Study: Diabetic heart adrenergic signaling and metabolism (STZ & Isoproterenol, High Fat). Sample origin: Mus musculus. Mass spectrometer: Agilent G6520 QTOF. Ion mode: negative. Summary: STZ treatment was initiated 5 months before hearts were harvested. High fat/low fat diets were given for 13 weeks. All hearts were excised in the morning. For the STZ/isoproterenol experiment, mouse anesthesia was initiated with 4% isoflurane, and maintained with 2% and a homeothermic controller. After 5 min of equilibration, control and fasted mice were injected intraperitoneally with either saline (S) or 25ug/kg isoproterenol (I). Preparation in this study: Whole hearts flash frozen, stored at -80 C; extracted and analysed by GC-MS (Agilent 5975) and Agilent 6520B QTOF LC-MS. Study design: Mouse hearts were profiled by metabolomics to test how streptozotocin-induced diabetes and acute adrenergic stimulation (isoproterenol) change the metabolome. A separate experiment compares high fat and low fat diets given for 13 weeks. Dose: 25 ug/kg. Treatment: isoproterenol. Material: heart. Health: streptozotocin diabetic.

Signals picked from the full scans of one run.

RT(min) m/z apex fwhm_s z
4.11 981.766 5.1e3 14 1
4.12 766.511 1.7e5 24 1
4.12 459.277 1.0e5 16 1
4.12 179.045 7.5e4 27 -
4.12 375.205 9.3e3 18 1
4.12 463.306 8.6e3 17 1
4.14 283.250 1.4e6 17 1
4.14 774.515 1.0e5 24 1
4.14 366.092 1.0e4 70 -
4.14 1066.804 8.2e3 14 1
4.16 337.295 1.9e4 17 1
4.16 819.489 1.7e4 21 1
4.16 1060.757 1.2e4 15 1
4.16 742.511 1.2e4 20 1
4.16 836.513 6.3e3 30 1
4.16 202.990 4.9e3 8 -
4.17 277.204 9.6e5 13 1
4.17 269.235 7.8e4 14 1
4.17 267.219 3.6e4 15 1
4.17 1084.758 1.4e4 17 1
4.17 457.262 8.5e3 12 1
4.21 255.220 4.5e6 11 1
4.21 275.188 2.1e4 11 -
4.21 435.278 1.5e4 10 1
4.21 265.204 1.1e4 10 1
4.22 172.981 3.4e4 7 1
4.22 816.502 8.1e3 31 -
4.22 351.205 8.0e3 10 1
4.24 253.204 3.3e5 10 1
4.24 321.029 2.7e4 8 1
4.24 119.028 1.6e4 66 -
4.24 1176.196 1.0e4 10 1
4.27 251.189 2.0e5 10 1
4.27 311.280 2.4e4 20 1
4.27 113.016 1.7e4 70 -
4.27 343.212 1.6e4 14 1
4.27 296.214 9.4e3 9 -
4.29 241.205 8.0e4 11 1
4.29 295.215 3.2e4 11 -
4.29 239.188 9.0e3 10 1
4.29 297.125 5.6e3 33 -
4.29 345.227 5.0e3 17 1
4.31 249.173 3.7e4 11 1
4.31 181.060 1.0e4 73 1
4.31 59.009 9.0e3 58 -
4.32 215.020 9.3e4 77 1
4.32 555.251 9.3e3 15 1
4.34 296.121 3.7e4 29 -
4.36 405.138 8.4e3 246 -
4.36 143.026 5.5e3 72 1
4.37 227.189 2.0e5 12 1
4.37 319.212 2.2e4 14 1
4.37 247.157 6.3e3 13 -
4.39 225.173 5.2e4 14 1
4.39 511.283 5.9e3 20 1
4.41 109.022 1.4e4 8 1
4.41 293.198 1.2e4 19 1
4.42 188.975 4.9e4 8 -
4.42 367.089 4.2e4 70 -
4.46 509.267 1.4e4 19 1
4.47 267.183 2.4e4 15 1
4.49 166.019 1.5e4 37 -
4.49 317.197 1.0e4 15 1
4.50 116.064 4.8e5 36 1
4.50 223.158 5.8e4 15 1
4.52 310.111 3.9e4 18 1
4.52 507.252 1.8e4 20 1
4.54 921.600 5.3e3 33 -
4.55 130.054 7.4e4 68 1
4.55 213.174 9.6e3 15 -
4.59 88.034 5.7e4 75 -
4.62 221.142 5.5e3 15 1
4.65 483.253 1.3e4 21 1
4.65 243.183 7.7e3 15 1
4.69 297.229 1.2e4 20 1
4.72 199.159 3.4e4 16 1
4.72 295.213 3.1e4 20 -
4.72 241.169 2.4e4 17 1
4.77 365.326 8.7e3 28 1
4.79 153.010 4.9e3 10 -
4.80 164.061 3.2e4 27 -
4.82 239.152 5.2e4 16 1
4.84 197.143 1.5e4 17 1
4.85 135.022 9.6e4 27 1
4.85 203.071 1.1e4 22 1
4.89 364.215 4.9e3 60 1
4.92 339.311 9.3e3 31 1
4.99 188.010 9.9e3 84 1
4.99 112.044 8.4e3 71 -
5.00 293.164 1.5e4 16 1
5.02 125.009 1.2e4 41 -
5.02 237.137 5.0e3 17 1
5.04 283.099 3.7e4 69 -
5.05 282.070 5.7e3 36 -
5.09 215.152 1.2e4 19 1
5.10 311.208 6.0e3 27 1
5.15 148.034 1.0e4 36 -
5.17 840.510 5.2e4 98 1
5.18 935.591 5.4e4 61 -
5.18 771.488 7.8e3 42 -
5.22 866.535 3.3e4 75 1
5.22 842.512 2.5e4 123 1
5.22 790.509 9.1e3 85 1
5.23 213.137 3.0e4 20 1
5.23 171.128 1.7e4 19 1
5.25 864.544 8.3e4 65 -
5.25 472.158 5.3e3 55 -
5.27 936.594 3.1e4 61 1
5.30 865.547 4.3e4 66 -
5.30 299.073 5.6e3 70 -
5.42 211.990 6.8e3 10 1
5.43 742.510 1.3e4 104 -
5.53 420.106 1.2e4 34 1
5.57 114.048 1.2e4 47 -
5.57 1072.597 9.0e3 30 -
5.57 305.033 5.5e3 43 1
5.58 743.513 6.6e3 99 -
5.60 267.060 3.3e5 40 1
5.60 535.131 4.9e3 30 1
5.62 303.035 1.6e4 41 -
5.62 291.152 1.5e4 36 -
5.62 1073.601 5.8e3 31 1
5.63 911.590 6.8e3 45 1
5.65 157.113 4.0e4 21 1
5.68 152.034 5.8e3 94 -
5.70 135.022 4.8e4 45 1
5.70 428.159 1.7e4 36 -
5.80 221.070 7.6e3 21 -
5.81 786.478 4.6e4 51 1
5.83 325.016 9.8e3 45 -
5.90 59.009 5.4e3 74 -
5.91 187.123 1.8e4 24 1
5.93 849.552 8.3e3 47 -
6.00 179.045 2.1e4 77 -
6.00 848.550 1.4e4 49 -
6.00 196.062 6.3e3 63 -
6.05 146.072 2.2e4 64 -
6.06 220.106 6.5e3 59 1
6.08 824.510 7.5e3 59 -
6.21 850.546 1.1e4 61 -
6.21 143.098 6.6e3 21 1
6.33 851.549 5.1e3 65 -
6.35 207.057 5.5e3 257 -
6.38 816.532 3.0e4 55 1
6.41 771.486 1.2e4 68 -
6.43 844.529 6.4e3 97 -
6.44 792.513 2.6e4 85 1
6.44 818.522 2.1e4 63 -
6.44 852.542 5.2e3 70 -
6.46 826.518 7.3e3 73 -
6.49 770.483 2.0e4 43 -
6.49 819.522 9.7e3 66 1
6.49 845.555 5.4e3 54 -
6.53 794.506 8.9e3 66 1
6.59 377.068 1.0e4 124 -
6.79 750.514 1.0e4 112 -
6.84 745.472 3.3e4 41 1
6.88 751.516 5.4e3 102 -
7.03 643.262 7.1e3 31 -
7.11 209.995 9.7e3 20 1
7.17 180.055 2.4e4 49 -
7.19 620.268 2.3e4 25 1
7.24 619.264 7.0e4 26 -
7.32 159.092 8.8e3 18 -
7.34 599.296 2.6e4 23 1
7.42 182.002 4.6e4 16 1
7.44 149.977 7.4e3 15 -
7.51 595.265 7.1e3 24 1
7.59 175.032 9.3e3 184 -
7.67 572.458 1.7e4 58 1
7.69 536.483 8.8e3 62 -
7.80 115.068 5.0e3 14 -
7.85 763.483 9.3e3 86 -
7.89 870.532 7.4e3 50 -
7.90 789.500 5.0e3 83 -
7.92 762.479 1.8e4 88 -
7.97 868.533 1.5e4 51 1
8.00 131.063 4.0e4 14 1
8.00 788.495 1.0e4 83 -
8.00 895.560 7.2e3 51 1
8.07 892.575 2.2e4 55 1
8.14 181.955 9.2e3 17 -
8.19 242.163 1.7e4 15 1
8.25 564.974 6.2e3 15 1
8.29 417.982 1.4e4 25 1
8.30 286.963 5.2e3 28 -
8.42 821.504 6.5e3 33 1
8.43 958.569 1.5e4 64 -
8.48 957.566 2.5e4 64 -
8.53 959.570 6.4e3 61 1
8.65 1023.984 4.9e3 9 -
8.68 126.999 6.0e3 34 -
8.72 1001.072 8.6e3 31 -
8.73 117.048 2.1e4 13 -
8.75 250.011 1.3e4 39 -
8.77 751.049 3.3e4 35 1
8.77 374.020 2.0e4 40 1
8.77 999.074 1.9e4 32 1
8.77 251.006 1.8e4 39 -
8.77 1124.086 1.7e4 29 1
